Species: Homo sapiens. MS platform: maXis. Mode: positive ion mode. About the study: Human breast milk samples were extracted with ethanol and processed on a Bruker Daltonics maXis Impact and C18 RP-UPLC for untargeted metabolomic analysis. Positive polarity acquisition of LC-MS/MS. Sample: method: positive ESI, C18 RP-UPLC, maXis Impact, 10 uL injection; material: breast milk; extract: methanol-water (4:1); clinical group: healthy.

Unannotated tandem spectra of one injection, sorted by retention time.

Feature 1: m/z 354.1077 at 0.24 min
97.0261 27, 161.0288 32, 169.0347 25, 173.0272 21, 183.0425 17, 185.0284 34, 186.0281 18, 205.0543 19, 215.0361 15, 221.0513 25, 245.0514 100, 246.0540 15, 263.0608 69, 305.0685 53

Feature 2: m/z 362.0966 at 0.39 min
127.0372 32, 158.9938 25, 170.9927 31, 173.0302 24, 177.0067 32, 182.0323 65, 191.0390 100, 200.0412 53, 201.0064 45, 219.0171 38, 237.0256 25, 261.0276 83, 272.0648 40, 279.0391 81

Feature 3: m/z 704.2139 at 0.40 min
145.0479 3, 163.0596 11, 204.0865 1, 272.0656 2, 281.0701 2, 325.1125 4, 353.0909 4, 362.0963 29, 363.0985 2, 365.1055 100, 366.1097 7

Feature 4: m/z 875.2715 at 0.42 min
272.0617 2, 281.0690 2, 344.0865 1, 353.0910 6, 362.0965 100, 363.1000 8, 364.0950 2, 533.1547 11, 533.6541 5, 534.1580 2

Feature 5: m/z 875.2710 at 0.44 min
272.0662 1, 353.0907 5, 362.0965 100, 363.0986 8, 364.0911 2, 533.1545 13, 533.6546 5, 534.1566 2

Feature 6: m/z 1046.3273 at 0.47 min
145.0459 1, 163.0576 3, 204.0842 1, 325.1139 7, 343.1234 5, 362.0970 100, 363.1019 11, 365.1055 17, 366.1100 3, 533.1532 42, 533.6580 15, 534.1572 5, 535.1497 2, 704.2100 1

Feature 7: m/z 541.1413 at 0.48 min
97.0280 15, 199.0215 11, 210.9651 13, 234.9882 17, 271.0446 17, 276.9991 100, 278.0043 20, 288.9995 16, 295.0119 30, 319.0135 21, 337.0193 33, 379.0344 38, 397.0431 74, 398.0528 12

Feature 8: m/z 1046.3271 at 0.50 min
163.0582 5, 325.1130 5, 343.1234 4, 362.0964 100, 363.1013 8, 364.0952 2, 365.1029 15, 366.1317 2, 533.1545 42, 533.6549 19, 534.1589 5, 534.6669 2, 535.1526 2, 704.2115 2

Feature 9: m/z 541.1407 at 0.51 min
97.0296 13, 163.0607 10, 216.9749 14, 234.9935 18, 276.9987 100, 278.0072 12, 288.9992 14, 295.0108 19, 307.0137 10, 319.0150 13, 337.0186 29, 370.0886 18, 379.0349 24, 397.0449 60

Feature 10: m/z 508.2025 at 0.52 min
120.0800 100, 121.0828 10, 126.0519 3, 131.0487 4, 145.0471 3, 149.0599 4, 150.0672 2, 163.0600 4, 166.0858 73, 167.0874 9, 264.0660 2, 279.0350 2, 362.0965 2, 365.1068 13

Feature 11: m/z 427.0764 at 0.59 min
161.0134 9, 170.9945 10, 177.0078 16, 189.0067 9, 191.0366 12, 201.0049 15, 219.0148 15, 220.0214 11, 230.9777 9, 231.0155 14, 237.0265 14, 261.0288 72, 279.0405 100, 280.0417 25

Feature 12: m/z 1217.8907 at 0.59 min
163.0572 8, 325.1131 16, 343.1241 4, 360.1490 7, 362.0974 100, 363.1020 9, 365.1049 25, 533.1558 84, 533.6573 33, 534.1575 15, 704.2222 18, 705.2139 5, 707.2218 5, 876.2894 15

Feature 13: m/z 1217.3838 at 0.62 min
163.0602 7, 343.1218 10, 362.0949 100, 363.0930 16, 365.1047 7, 366.1168 5, 366.1443 7, 533.1556 79, 533.6571 57, 534.1543 11, 704.2189 10, 704.7161 5, 705.2092 8, 876.3007 7

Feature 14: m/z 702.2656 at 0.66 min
127.0390 3, 145.0489 8, 163.0594 38, 263.0607 6, 272.0645 10, 281.0694 8, 325.1117 19, 332.0844 3, 343.1228 5, 344.0866 3, 353.0916 15, 362.0963 100, 363.0976 8, 365.1035 20

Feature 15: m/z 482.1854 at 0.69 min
98.9790 8, 140.0672 100, 141.0729 7, 182.9942 9, 200.0363 7, 207.0261 9, 213.0136 8, 245.0516 8, 250.0139 7, 263.0610 18, 288.9801 7, 329.0351 7, 331.0609 10, 349.0771 8

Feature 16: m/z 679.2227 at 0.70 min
184.0693 2, 215.9711 2, 264.0750 2, 276.9981 4, 337.1024 10, 343.0221 2, 362.0972 5, 365.1054 100, 365.1832 2, 366.1084 18, 367.1128 5, 397.0477 2, 435.1310 4, 436.6620 2

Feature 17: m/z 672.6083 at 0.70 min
163.0578 10, 182.0283 10, 191.0402 16, 192.0371 6, 200.0455 19, 261.0317 10, 263.0654 16, 272.0648 32, 281.0746 18, 302.0757 9, 344.0787 12, 353.0892 28, 362.0975 100, 622.0417 12

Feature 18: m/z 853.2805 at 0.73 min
138.0497 6, 168.0632 11, 182.0226 6, 186.0735 10, 204.0859 45, 365.1049 6, 366.1146 5, 366.1440 7, 441.5318 5, 508.1496 12, 511.1628 100, 512.1705 17, 513.1681 7, 556.0703 5

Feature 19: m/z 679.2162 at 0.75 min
158.9080 3, 191.0381 4, 241.0341 3, 261.0312 3, 321.9992 3, 333.0213 3, 337.0987 12, 339.0782 3, 362.0894 7, 365.1044 100, 366.1067 16, 387.9863 3, 499.1269 3, 622.0323 5

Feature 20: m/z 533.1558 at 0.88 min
182.0351 15, 191.0388 49, 200.0436 46, 219.0167 11, 261.0271 17, 263.0598 36, 272.0692 58, 281.0692 26, 321.0555 16, 344.0881 13, 353.0902 73, 354.0985 10, 362.0955 100, 363.1042 11

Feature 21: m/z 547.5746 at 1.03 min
98.9728 14, 124.9947 17, 138.0542 15, 152.9890 15, 179.0202 13, 188.0709 35, 191.0387 26, 214.9898 14, 237.0223 23, 261.0253 47, 279.0368 100, 365.1020 34, 423.9864 14, 540.0184 13

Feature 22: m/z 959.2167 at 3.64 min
101.0732 4, 102.0875 3, 171.1089 4, 183.1490 23, 189.0874 3, 189.1244 7, 211.1438 20, 212.1482 3, 217.0783 4, 286.1760 100, 287.1763 14, 386.2506 4, 730.3350 4, 826.4241 4

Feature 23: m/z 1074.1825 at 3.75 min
147.0706 6, 183.1477 20, 189.0789 7, 189.1223 11, 211.1426 36, 270.1401 8, 286.1755 100, 287.1742 25, 385.2435 7, 680.7876 7, 840.3651 9, 891.8492 6, 940.4374 8, 940.7673 6

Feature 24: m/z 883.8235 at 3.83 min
183.1465 68, 197.1272 69, 199.1784 85, 230.1136 68, 280.1670 100, 282.1813 86, 298.1729 62, 426.2323 75, 448.2328 62, 572.3286 64, 589.3221 58, 729.4043 79, 804.4287 71, 862.4791 85

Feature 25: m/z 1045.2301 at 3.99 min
197.1289 56, 226.0830 37, 243.1079 78, 280.1636 50, 372.1529 100, 426.2343 66, 448.2307 40, 485.2369 58, 598.3190 46, 644.8378 37, 729.4058 37, 862.4762 46, 863.4827 42, 1045.2223 42

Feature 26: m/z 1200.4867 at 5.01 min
183.1490 27, 211.1498 26, 226.1187 100, 356.1968 12, 408.2574 14, 436.2574 25, 437.2555 19, 470.2686 17, 511.2895 13, 598.2999 15, 624.3635 17, 687.3884 27, 688.4037 13, 947.5316 18

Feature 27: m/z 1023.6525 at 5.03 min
115.0880 15, 169.1328 14, 183.1501 36, 211.1449 36, 226.1180 100, 233.1248 14, 327.1668 15, 339.1989 17, 354.1778 25, 436.2558 30, 511.2847 18, 552.3099 14, 624.3614 15, 697.3611 25

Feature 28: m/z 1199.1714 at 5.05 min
115.0839 45, 183.1480 53, 198.1252 27, 211.1440 62, 226.1177 96, 226.1545 37, 327.1602 28, 339.1970 43, 436.2548 100, 440.2574 26, 511.2845 30, 624.3687 23, 687.8762 25, 697.3690 22

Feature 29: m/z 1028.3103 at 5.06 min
183.1481 21, 198.1216 14, 211.1441 36, 226.1185 100, 323.1696 36, 354.1819 16, 426.2421 16, 436.2567 22, 453.2405 15, 511.2838 22, 598.3133 15, 624.3729 18, 697.3631 17, 862.4715 14

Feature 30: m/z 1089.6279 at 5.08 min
115.0855 30, 183.1469 28, 198.1239 35, 211.1447 59, 226.1191 100, 226.1519 36, 227.1111 19, 268.1655 37, 323.1705 29, 354.1794 36, 410.2392 21, 436.2523 29, 511.2860 30, 624.3790 28
